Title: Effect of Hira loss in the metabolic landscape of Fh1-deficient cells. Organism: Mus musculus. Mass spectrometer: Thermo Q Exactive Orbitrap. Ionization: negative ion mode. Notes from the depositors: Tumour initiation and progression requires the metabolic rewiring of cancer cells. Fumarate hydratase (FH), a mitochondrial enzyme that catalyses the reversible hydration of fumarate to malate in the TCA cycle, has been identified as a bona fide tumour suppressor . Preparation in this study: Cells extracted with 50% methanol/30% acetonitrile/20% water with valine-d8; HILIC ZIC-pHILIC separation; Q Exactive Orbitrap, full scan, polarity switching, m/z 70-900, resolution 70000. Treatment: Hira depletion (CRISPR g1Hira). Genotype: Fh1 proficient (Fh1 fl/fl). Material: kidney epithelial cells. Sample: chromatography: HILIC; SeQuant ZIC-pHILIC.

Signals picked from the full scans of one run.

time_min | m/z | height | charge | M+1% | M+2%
9.16 | 238.128 | 2.1e5 | - | - | -
9.16 | 203.057 | 2.0e5 | - | - | -
9.16 | 78.957 | 1.9e5 | - | - | -
9.16 | 386.183 | 1.8e5 | - | - | -
9.16 | 283.107 | 9.7e4 | - | - | -
9.18 | 302.102 | 1.3e6 | 1 | 13 | -
9.18 | 242.081 | 1.2e6 | - | - | -
9.18 | 202.084 | 7.3e5 | - | - | -
9.18 | 245.115 | 7.0e5 | - | - | -
9.18 | 227.093 | 4.1e5 | - | - | -
9.18 | 241.072 | 3.6e5 | - | - | -
9.18 | 279.078 | 3.1e5 | - | - | -
9.18 | 215.093 | 2.8e5 | - | - | -
9.18 | 575.200 | 2.4e5 | - | - | -
9.18 | 329.125 | 2.3e5 | - | - | -
9.18 | 224.093 | 1.8e5 | - | - | -
9.18 | 294.070 | 1.8e5 | - | - | -
9.18 | 303.097 | 1.4e5 | - | - | -
9.18 | 158.046 | 1.2e5 | - | - | -
9.18 | 174.049 | 9.4e4 | - | - | -
9.20 | 428.110 | 6.2e5 | - | - | -
9.20 | 162.078 | 5.2e5 | - | - | -
9.20 | 176.057 | 3.4e5 | - | - | -
9.20 | 79.525 | 2.5e5 | - | - | -
9.20 | 127.077 | 2.5e5 | - | - | -
9.20 | 231.088 | 1.9e5 | - | - | -
9.20 | 125.001 | 1.9e5 | - | - | -
9.20 | 181.027 | 1.8e5 | - | - | -
9.20 | 258.039 | 1.5e5 | - | - | -
9.20 | 328.156 | 1.1e5 | - | - | -
9.22 | 226.049 | 1.1e6 | 1 | 9 | -
9.22 | 230.020 | 6.2e5 | - | - | -
9.22 | 292.073 | 4.7e5 | - | - | -
9.22 | 156.067 | 4.2e5 | - | - | -
9.22 | 513.200 | 3.7e5 | 1 | 20 | -
9.22 | 300.086 | 3.0e5 | - | - | -
9.22 | 152.996 | 2.8e5 | - | - | -
9.22 | 282.092 | 2.7e5 | - | - | -
9.22 | 78.959 | 2.4e5 | - | - | -
9.22 | 86.025 | 1.8e5 | - | - | -
9.22 | 239.093 | 1.6e5 | - | - | -
9.22 | 175.061 | 1.6e5 | - | - | -
9.22 | 644.269 | 1.1e5 | - | - | -
9.22 | 400.130 | 1.1e5 | - | - | -
9.22 | 167.012 | 1.1e5 | - | - | -
9.22 | 354.073 | 1.1e5 | - | - | -
9.22 | 210.077 | 1.0e5 | - | - | -
9.22 | 120.046 | 9.6e4 | - | - | -
9.23 | 154.055 | 2.6e5 | - | - | -
9.23 | 213.017 | 2.6e5 | - | - | -
9.23 | 192.989 | 2.4e5 | - | - | -
9.23 | 360.070 | 2.3e5 | - | - | -
9.23 | 217.072 | 1.4e5 | - | - | -
9.23 | 156.991 | 1.1e5 | - | - | -
9.25 | 423.158 | 5.9e5 | 1 | 17 | -
9.25 | 411.166 | 5.4e5 | 1 | 17 | -
9.25 | 92.022 | 1.3e5 | - | - | -
9.25 | 170.102 | 1.1e5 | - | - | -
9.25 | 166.061 | 9.4e4 | - | - | -
9.27 | 309.132 | 7.6e5 | - | - | -
9.27 | 137.036 | 3.4e5 | - | - | -
9.27 | 146.046 | 3.0e5 | - | - | -
9.27 | 110.072 | 2.8e5 | - | - | -
9.27 | 136.052 | 1.1e5 | - | - | -
9.27 | 228.065 | 1.1e5 | - | - | -
9.27 | 173.082 | 1.0e5 | - | - | -
9.27 | 93.001 | 9.4e4 | - | - | -
9.29 | 155.060 | 4.4e5 | - | - | -
9.29 | 125.900 | 3.3e5 | - | - | -
9.29 | 131.046 | 1.6e5 | - | - | -
9.29 | 174.077 | 1.1e5 | - | - | -
9.31 | 154.056 | 2.6e5 | - | - | -
9.31 | 348.088 | 1.8e5 | - | - | -
9.31 | 240.144 | 1.5e5 | - | - | -
9.31 | 331.114 | 1.5e5 | - | - | -
9.31 | 321.050 | 1.4e5 | - | - | -
9.31 | 154.052 | 1.3e5 | - | - | -
9.33 | 181.072 | 3.1e5 | - | - | -
9.33 | 444.200 | 1.2e5 | - | - | -
9.35 | 365.116 | 1.9e5 | - | - | -
9.35 | 294.180 | 1.1e5 | - | - | -
9.37 | 110.008 | 1.0e5 | - | - | -
9.39 | 285.065 | 2.3e5 | - | - | -
9.39 | 176.044 | 1.1e5 | - | - | -
9.39 | 166.062 | 1.0e5 | - | - | -
9.41 | 297.057 | 1.1e5 | - | - | -
9.41 | 140.011 | 9.5e4 | - | - | -
9.41 | 205.072 | 9.5e4 | - | - | -
9.43 | 288.077 | 6.1e5 | - | - | -
9.43 | 208.935 | 5.8e5 | - | - | -
9.43 | 134.895 | 4.8e5 | - | - | -
9.43 | 246.058 | 4.5e5 | - | - | -
9.43 | 154.037 | 3.5e5 | - | - | -
9.43 | 210.932 | 2.0e5 | - | - | -
9.43 | 239.015 | 1.4e5 | - | - | -
9.43 | 450.103 | 9.4e4 | - | - | -
9.45 | 282.977 | 2.4e5 | - | - | -
9.45 | 283.975 | 2.0e5 | - | - | -
9.45 | 154.056 | 1.9e5 | - | - | -
9.45 | 172.993 | 1.5e5 | - | - | -
9.45 | 290.092 | 1.2e5 | - | - | -
9.45 | 176.818 | 1.1e5 | - | - | -
9.45 | 530.189 | 1.1e5 | - | - | -
9.45 | 167.054 | 9.5e4 | - | - | -
9.47 | 359.956 | 2.4e5 | - | - | -
9.47 | 222.792 | 1.8e5 | - | - | -
9.49 | 328.028 | 1.0e6 | 1 | 11 | 7
9.49 | 292.017 | 4.1e5 | - | - | -
9.49 | 365.151 | 3.0e5 | - | - | -
9.49 | 194.906 | 2.5e5 | - | - | -
9.49 | 254.883 | 1.6e5 | - | - | -
9.49 | 178.816 | 1.6e5 | - | - | -
9.49 | 252.885 | 1.6e5 | - | - | -
9.49 | 172.000 | 1.1e5 | - | - | -
9.49 | 137.987 | 1.0e5 | - | - | -
9.51 | 154.948 | 2.3e5 | - | - | -
9.51 | 232.925 | 2.2e5 | - | - | -
9.51 | 266.741 | 1.3e5 | - | - | -
9.51 | 174.955 | 9.7e4 | - | - | -
9.52 | 198.955 | 1.4e5 | - | - | -
9.52 | 206.047 | 1.3e5 | - | - | -
9.54 | 80.965 | 3.4e5 | - | - | -
9.54 | 80.917 | 2.7e5 | - | - | -
9.54 | 235.954 | 2.4e5 | - | - | -
9.54 | 406.006 | 1.7e5 | - | - | -
9.54 | 173.958 | 1.6e5 | - | - | -
9.54 | 154.057 | 1.6e5 | - | - | -
9.54 | 377.143 | 1.3e5 | - | - | -
9.54 | 268.740 | 1.3e5 | - | - | -
9.54 | 125.097 | 1.1e5 | - | - | -
9.56 | 224.791 | 1.5e5 | - | - | -
9.58 | 148.034 | 1.0e5 | - | - | -
9.58 | 168.059 | 1.0e5 | - | - | -
9.58 | 334.106 | 1.0e5 | - | - | -
9.58 | 99.022 | 9.4e4 | - | - | -
9.60 | 129.092 | 9.6e5 | - | - | -
9.60 | 397.005 | 3.3e5 | - | - | -
9.60 | 125.900 | 2.6e5 | - | - | -
9.60 | 322.114 | 2.5e5 | - | - | -
9.60 | 169.850 | 9.5e4 | - | - | -
9.62 | 300.132 | 5.1e5 | - | - | -
9.62 | 145.015 | 2.0e5 | - | - | -
9.62 | 220.793 | 1.5e5 | - | - | -
9.62 | 105.936 | 1.2e5 | - | - | -
9.64 | 327.142 | 2.4e5 | - | - | -
9.64 | 692.253 | 1.4e5 | - | - | -
9.64 | 735.290 | 1.3e5 | - | - | -
9.66 | 567.239 | 3.0e5 | - | - | -
9.66 | 308.058 | 2.6e5 | - | - | -
9.66 | 331.072 | 2.5e5 | - | - | -
9.66 | 229.083 | 2.2e5 | - | - | -
9.66 | 385.148 | 1.9e5 | - | - | -
9.66 | 79.957 | 1.2e5 | - | - | -
9.68 | 524.202 | 5.1e5 | 1 | 35 | -
9.68 | 314.118 | 5.1e5 | - | - | -
9.68 | 241.012 | 2.5e5 | - | - | -
9.68 | 115.921 | 1.9e5 | - | - | -
9.70 | 481.165 | 4.2e5 | - | - | -
9.70 | 106.017 | 1.8e5 | - | - | -
9.72 | 145.109 | 6.2e5 | - | - | -
9.72 | 145.073 | 5.6e5 | - | - | -
9.72 | 329.088 | 2.8e5 | - | - | -
9.72 | 128.049 | 2.7e5 | - | - | -
9.72 | 127.046 | 2.5e5 | - | - | -
9.72 | 251.166 | 2.1e5 | - | - | -
9.72 | 265.021 | 2.0e5 | - | - | -
9.72 | 84.045 | 1.9e5 | - | - | -
9.72 | 245.078 | 1.7e5 | - | - | -
9.74 | 109.041 | 9.6e5 | - | - | -
9.74 | 98.025 | 5.9e5 | - | - | -
9.74 | 243.039 | 4.3e5 | - | - | -
9.76 | 107.025 | 9.6e5 | - | - | -
9.76 | 325.126 | 7.8e5 | - | - | -
9.76 | 97.041 | 3.8e5 | - | - | -
9.76 | 134.865 | 3.4e5 | - | - | -
9.76 | 82.030 | 2.9e5 | - | - | -
9.76 | 607.228 | 2.5e5 | - | - | -
9.76 | 307.115 | 1.7e5 | - | - | -
9.77 | 101.072 | 5.8e5 | - | - | -
9.79 | 145.016 | 8.0e5 | - | - | -
9.79 | 292.135 | 6.1e5 | 1 | 14 | -
9.79 | 145.051 | 5.8e5 | - | - | -
9.79 | 125.900 | 4.2e5 | - | - | -
9.79 | 145.075 | 3.9e5 | - | - | -
9.79 | 358.146 | 2.9e5 | - | - | -
9.79 | 145.045 | 2.5e5 | - | - | -
9.79 | 163.062 | 1.7e5 | - | - | -
9.81 | 85.029 | 4.0e5 | - | - | -
9.81 | 194.046 | 2.2e5 | - | - | -
9.83 | 124.041 | 2.5e5 | - | - | -
9.83 | 96.009 | 2.3e5 | - | - | -
9.85 | 123.902 | 9.9e5 | - | - | -
9.85 | 188.068 | 4.7e5 | - | - | -
9.85 | 125.900 | 3.2e5 | - | - | -
9.85 | 148.041 | 1.2e5 | - | - | -
9.85 | 192.067 | 1.2e5 | - | - | -
9.85 | 131.091 | 1.1e5 | - | - | -
9.85 | 99.022 | 9.8e4 | - | - | -
9.87 | 341.110 | 1.1e6 | 1 | 15 | -
9.87 | 277.116 | 2.8e5 | - | - | -
